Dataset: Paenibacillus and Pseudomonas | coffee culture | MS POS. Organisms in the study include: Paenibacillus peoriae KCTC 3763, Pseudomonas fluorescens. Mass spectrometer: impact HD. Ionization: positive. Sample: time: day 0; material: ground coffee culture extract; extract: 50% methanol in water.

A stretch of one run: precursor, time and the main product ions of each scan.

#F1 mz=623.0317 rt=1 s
623.032;999, 540.002;843, 558.013;325, 477.983;305, 475.987;181, 393.959;165, 455.980;148, 413.967;121, 415.962;108, 541.003;83

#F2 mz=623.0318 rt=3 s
623.032;999, 540.002;822, 558.013;298, 477.982;287, 475.987;180, 393.960;165, 455.979;139, 415.963;97, 413.967;95, 541.005;90

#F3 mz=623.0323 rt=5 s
623.032;999, 540.002;847, 477.983;325, 558.015;280, 475.987;166, 455.981;143, 393.958;138, 415.962;89, 413.966;88, 331.939;82

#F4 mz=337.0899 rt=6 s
195.059;999, 138.029;192, 116.946;159, 98.930;157, 337.091;121, 274.953;104, 292.967;95, 119.919;89, 233.010;89, 101.904;85

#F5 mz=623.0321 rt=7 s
623.032;999, 540.003;801, 477.983;293, 558.013;282, 475.987;176, 455.980;148, 393.960;122, 415.962;105, 413.966;85, 541.005;81

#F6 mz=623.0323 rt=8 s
623.032;999, 540.002;831, 477.983;290, 558.013;254, 475.987;179, 393.960;158, 455.979;133, 413.968;112, 415.963;108, 331.937;93

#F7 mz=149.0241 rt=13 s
84.032;999, 144.998;743, 126.984;606, 99.979;387, 83.994;342, 81.963;316, 100.964;273, 84.980;271, 82.999;254, 118.977;249

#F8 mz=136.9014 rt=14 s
94.018;999, 92.002;767, 110.017;377, 93.010;329, 78.992;223, 77.983;215, 125.007;187, 79.999;120, 95.998;91, 107.031;70

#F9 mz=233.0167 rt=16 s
94.018;999, 104.063;151, 136.902;122, 95.020;81, 160.995;67, 144.995;62, 118.973;53, 138.017;44, 188.020;33, 147.001;32

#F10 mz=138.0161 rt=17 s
138.016;999, 94.017;483, 92.002;394, 95.998;205, 110.016;131, 78.991;111, 93.008;100, 107.029;90, 125.006;76, 135.997;53

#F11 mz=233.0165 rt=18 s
94.017;999, 138.016;415, 124.034;368, 136.900;132, 118.975;103, 95.020;97, 116.945;61, 138.994;60, 104.063;53, 110.014;48

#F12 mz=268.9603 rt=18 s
138.016;999, 211.079;713, 141.028;199, 139.020;155, 165.068;145, 138.052;128, 183.080;111, 212.083;93, 130.058;56, 210.094;46
